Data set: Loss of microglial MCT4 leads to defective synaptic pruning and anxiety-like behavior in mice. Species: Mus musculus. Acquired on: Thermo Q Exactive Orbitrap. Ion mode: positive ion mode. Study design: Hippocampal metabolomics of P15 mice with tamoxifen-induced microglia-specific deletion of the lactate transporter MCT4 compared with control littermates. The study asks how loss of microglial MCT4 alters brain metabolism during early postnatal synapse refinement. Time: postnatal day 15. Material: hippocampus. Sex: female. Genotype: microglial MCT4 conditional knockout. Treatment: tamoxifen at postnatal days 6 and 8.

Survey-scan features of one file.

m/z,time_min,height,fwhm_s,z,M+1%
98.512,0.93,1.7e7,5,-,-
102.034,0.93,1.4e7,4,-,-
88.023,0.94,7.6e5,13,-,-
98.512,0.95,1.7e7,2,-,-
81.521,0.95,3.5e6,4,-,-
305.098,0.95,2.9e6,5,1,12
269.088,0.95,1.5e6,2,1,11
327.080,0.95,1.4e6,5,1,12
291.070,0.95,1.3e6,2,1,12
192.540,0.95,7.6e5,4,2,14
83.060,0.96,1.2e7,3,-,-
90.526,0.96,1.2e7,6,-,-
141.959,0.96,5.2e6,28,-,-
159.969,0.96,2.8e6,3,-,-
132.102,0.97,7.9e6,5,1,5
81.521,0.97,3.6e6,1,-,-
86.097,0.97,2.0e6,5,1,5
81.521,0.98,3.2e6,1,-,-
89.507,0.99,4.8e6,4,-,-
102.034,0.99,1.9e7,4,-,-
83.060,0.99,1.3e7,4,-,-
90.526,1.00,1.1e7,1,-,-
113.964,1.01,1.7e7,8,-,-
89.507,1.01,4.8e6,1,-,-
81.521,1.01,4.0e6,4,-,-
70.013,1.02,1.3e6,15,-,-
98.512,1.03,1.9e7,4,1,0
90.526,1.03,1.3e7,4,-,-
89.507,1.03,4.8e6,2,-,-
81.521,1.09,4.1e6,4,-,-
90.526,1.10,1.2e7,2,-,-
159.969,1.12,2.5e6,4,-,-
91.028,1.12,9.2e5,55,-,-
83.061,1.13,1.1e7,2,-,-
97.515,1.13,1.2e6,22,-,-
90.526,1.14,1.3e7,4,-,-
98.512,1.14,2.1e7,5,-,-
113.964,1.14,1.9e7,6,-,-
89.507,1.14,5.6e6,6,-,-
70.013,1.14,1.3e6,12,-,-
167.013,1.16,6.2e6,12,-,-
125.986,1.16,4.1e6,45,1,3
139.018,1.16,3.4e6,11,-,-
97.992,1.16,2.9e6,29,-,-
143.040,1.16,1.8e6,22,-,-
143.997,1.16,1.7e6,23,-,-
130.008,1.16,8.5e5,39,1,5
102.034,1.16,2.6e7,9,1,0
81.521,1.16,5.2e6,7,-,-
110.522,1.16,2.9e6,22,-,-
109.023,1.16,2.3e6,15,1,3
98.984,1.16,2.2e6,31,-,-
102.536,1.16,2.1e6,22,-,-
158.003,1.16,1.4e6,44,-,-
94.045,1.16,7.8e5,22,-,-
98.512,1.18,2.0e7,4,-,-
141.959,1.18,4.7e6,2,-,-
111.039,1.19,2.6e6,19,-,-
83.060,1.19,1.5e7,4,-,-
122.547,1.20,2.4e6,18,-,-
113.964,1.22,1.8e7,4,-,-
182.985,1.22,1.5e7,34,-,-
166.087,1.22,2.9e6,16,1,8
120.081,1.22,2.7e6,17,1,8
111.039,1.22,2.7e6,4,-,-
109.023,1.22,2.1e6,6,1,2
137.988,1.22,9.0e5,21,1,4
128.951,1.22,7.4e5,62,-,-
102.034,1.24,1.9e7,6,-,-
159.969,1.26,2.9e6,2,-,-
81.521,1.27,4.0e6,5,-,-
83.060,1.30,1.1e7,4,-,-
159.969,1.30,3.3e6,4,-,-
79.018,1.31,2.5e6,31,-,-
70.013,1.31,1.4e6,3,-,-
88.023,1.33,9.9e5,22,-,-
81.521,1.35,3.2e6,5,-,-
98.512,1.35,1.9e7,4,1,0
90.526,1.35,1.3e7,6,-,-
159.969,1.35,3.7e6,2,1,3
99.531,1.35,3.0e6,56,-,-
70.013,1.35,1.5e6,4,-,-
113.964,1.37,1.9e7,7,-,-
141.959,1.37,6.7e6,30,1,3
159.969,1.37,3.9e6,1,-,-
98.512,1.38,1.9e7,5,-,-
120.024,1.38,1.2e6,42,-,-
113.964,1.39,1.7e7,1,-,-
79.018,1.39,3.0e6,10,-,-
159.969,1.41,3.9e6,5,-,-
143.997,1.41,2.2e6,7,-,-
111.968,1.41,1.0e6,54,-,-
81.521,1.45,2.2e6,1,-,-
83.061,1.48,1.0e7,2,-,-
143.997,1.48,1.7e6,3,-,-
113.964,1.48,1.9e7,5,-,-
81.521,1.49,3.2e6,3,-,-
97.515,1.49,1.4e6,31,-,-
83.060,1.49,1.1e7,4,-,-
89.507,1.49,4.3e6,4,-,-
